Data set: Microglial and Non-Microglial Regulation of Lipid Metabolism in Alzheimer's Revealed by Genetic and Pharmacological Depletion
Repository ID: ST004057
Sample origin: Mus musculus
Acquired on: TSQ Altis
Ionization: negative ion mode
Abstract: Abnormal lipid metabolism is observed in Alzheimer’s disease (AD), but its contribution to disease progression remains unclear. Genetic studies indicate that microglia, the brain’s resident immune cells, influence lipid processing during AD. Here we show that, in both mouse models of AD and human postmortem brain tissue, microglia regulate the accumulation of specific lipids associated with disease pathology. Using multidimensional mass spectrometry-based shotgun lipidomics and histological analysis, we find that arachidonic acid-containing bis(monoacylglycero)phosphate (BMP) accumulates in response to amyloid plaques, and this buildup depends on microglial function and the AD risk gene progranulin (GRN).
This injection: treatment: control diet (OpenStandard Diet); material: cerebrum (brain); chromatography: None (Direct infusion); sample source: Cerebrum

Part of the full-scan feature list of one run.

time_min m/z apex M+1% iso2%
0.65 784.9 5.5e4 - -
0.65 898.7 4.8e4 - -
0.65 976.9 4.6e4 - -
0.65 975.9 4.3e4 - -
0.65 971.0 4.2e4 - -
0.67 786.7 8.3e4 - -
0.67 635.6 8.0e4 - -
0.67 810.2 7.8e4 - -
0.67 780.2 7.5e4 - -
0.67 811.6 6.5e4 - -
0.67 874.9 5.9e4 - -
0.67 722.1 5.2e4 - -
0.67 876.5 5.0e4 - -
0.67 951.8 4.0e4 - -
0.68 684.0 9.7e4 - -
0.68 885.2 8.5e4 - -
0.68 815.6 7.0e4 - -
0.68 981.3 7.0e4 - -
0.68 831.5 6.9e4 - -
0.68 819.0 6.5e4 - -
0.68 828.1 6.4e4 - -
0.68 803.0 6.2e4 - -
0.68 899.7 5.7e4 - -
0.68 966.4 5.5e4 - -
0.68 703.6 5.3e4 - -
0.68 949.2 4.4e4 - -
0.69 729.9 8.0e4 - -
0.69 860.9 6.7e4 - -
0.69 713.7 6.7e4 - -
0.69 743.6 6.7e4 - -
0.69 847.5 6.6e4 - -
0.69 737.5 6.5e4 - -
0.69 827.2 6.5e4 - -
0.69 977.9 5.6e4 - -
0.69 912.7 5.4e4 - -
0.69 734.9 5.2e4 - -
0.69 723.8 5.0e4 - -
0.69 985.7 3.8e4 - -
0.71 992.5 7.4e4 - -
0.71 852.5 6.6e4 - -
0.71 718.0 6.3e4 - -
0.71 997.0 6.2e4 - -
0.71 725.0 5.9e4 - -
0.71 928.0 5.7e4 - -
0.71 865.9 5.2e4 - -
0.71 904.8 4.7e4 - -
0.72 794.9 1.3e5 - -
0.72 845.0 7.1e4 - -
0.72 881.2 6.9e4 - -
0.72 925.7 6.2e4 - -
0.72 846.8 6.0e4 - -
0.72 892.3 5.2e4 - -
0.72 895.8 4.7e4 - -
0.72 897.3 4.6e4 - -
0.72 916.7 4.0e4 - -
0.72 991.1 3.3e4 - -
0.73 747.3 1.1e5 - -
0.73 624.5 7.8e4 - -
0.73 681.8 7.5e4 - -
0.73 604.3 7.4e4 - -
0.73 697.3 6.0e4 - -
0.73 945.9 5.8e4 - -
0.73 930.3 5.2e4 - -
0.73 894.7 5.0e4 - -
0.73 969.0 4.7e4 - -
0.73 940.7 4.4e4 - -
0.73 923.5 4.3e4 - -
0.75 602.8 1.2e5 - -
0.75 663.0 8.5e4 - -
0.75 749.4 7.3e4 - -
0.75 853.3 7.3e4 70 -
0.75 730.3 6.9e4 - -
0.75 664.4 6.6e4 - -
0.75 962.8 5.7e4 - -
0.75 932.5 5.1e4 - -
0.75 916.0 5.1e4 - -
0.75 934.0 3.6e4 - -
0.75 982.7 3.5e4 - -
0.76 850.4 9.3e4 - -
0.76 605.9 9.0e4 - -
0.76 744.2 8.8e4 - -
0.76 777.1 8.3e4 - -
0.76 672.4 7.7e4 - -
0.76 647.9 7.5e4 - -
0.76 675.1 7.2e4 - -
0.76 755.2 6.9e4 - -
0.76 917.3 6.5e4 - -
0.76 708.0 6.2e4 - -
0.76 984.6 5.2e4 - -
0.76 810.1 5.2e4 - -
0.76 878.0 5.0e4 - -
0.76 959.2 4.5e4 - -
0.76 901.5 4.5e4 - -
0.78 609.0 1.4e5 - -
0.78 629.4 9.4e4 - -
0.78 759.5 8.9e4 - -
0.78 736.9 7.4e4 - -
0.78 730.9 6.9e4 - -
0.78 666.0 6.4e4 - -
0.78 942.1 6.2e4 - -
0.78 966.9 5.5e4 - -
0.78 656.2 5.5e4 - -
0.78 783.7 4.8e4 - -
0.79 688.6 8.1e4 - -
0.79 863.3 7.8e4 - -
0.79 752.4 7.7e4 - -
0.79 819.4 7.6e4 - -
0.79 743.1 7.1e4 - -
0.79 662.6 6.6e4 - -
0.79 765.9 5.9e4 - -
0.79 882.8 5.9e4 - -
0.79 811.4 5.1e4 - -
0.79 972.5 4.9e4 - -
0.79 971.8 4.6e4 - -
0.79 866.3 4.3e4 - -
0.80 701.8 7.0e4 - -
0.80 889.2 6.7e4 - -
0.80 758.6 5.7e4 - -
0.80 810.9 5.6e4 - -
0.80 924.7 3.7e4 - -
0.82 848.1 6.4e4 - -
0.82 785.8 6.1e4 - -
0.82 651.1 5.8e4 - -
0.82 842.8 5.4e4 - -
0.82 847.1 4.3e4 - -
0.82 994.2 4.3e4 - -
0.83 619.6 8.9e4 - -
0.83 725.9 7.7e4 - -
0.83 700.0 7.4e4 - -
0.83 895.1 5.0e4 - -
0.83 639.2 4.8e4 - -
0.83 876.6 4.8e4 - -
0.83 936.9 4.6e4 - -
0.83 638.5 4.4e4 - -
0.83 854.7 3.4e4 - -
0.84 850.8 9.0e4 57 -
0.84 653.4 6.1e4 - -
0.84 904.3 5.3e4 - -
0.84 873.8 5.2e4 - -
0.84 856.4 5.1e4 - -
0.84 968.3 4.7e4 - -
0.84 817.4 4.1e4 - -
0.84 872.1 3.4e4 - -
0.86 747.6 1.0e5 - -
0.86 713.4 7.3e4 - -
0.86 920.7 6.0e4 - -
0.86 941.2 4.0e4 - -
0.87 622.1 7.8e4 - -
0.87 673.9 6.8e4 - -
0.87 710.7 5.8e4 - -
0.87 707.6 5.2e4 - -
0.87 635.5 5.0e4 - -
0.87 929.3 4.9e4 - -
0.87 906.1 4.6e4 - -
0.87 908.5 4.5e4 - -
0.88 621.7 7.4e4 - -
0.88 796.1 7.2e4 - -
0.88 743.8 6.3e4 - -
0.88 942.6 5.9e4 - -
0.88 958.8 5.9e4 - -
0.88 631.4 5.1e4 - -
0.90 866.6 7.1e4 83 -
0.90 732.3 6.4e4 - -
0.90 664.2 5.8e4 - -
0.90 917.3 4.8e4 - -
0.90 829.8 4.7e4 - -
0.90 875.8 4.4e4 - -
0.90 978.4 3.9e4 - -
0.92 768.4 7.5e4 - -
0.92 870.7 6.9e4 - -
0.92 725.1 6.2e4 - -
0.92 966.0 5.1e4 - -
0.92 772.1 4.9e4 - -
0.92 758.1 4.8e4 - -
0.94 643.2 6.1e4 - -
0.94 967.0 5.4e4 - -
0.94 959.8 4.8e4 - -
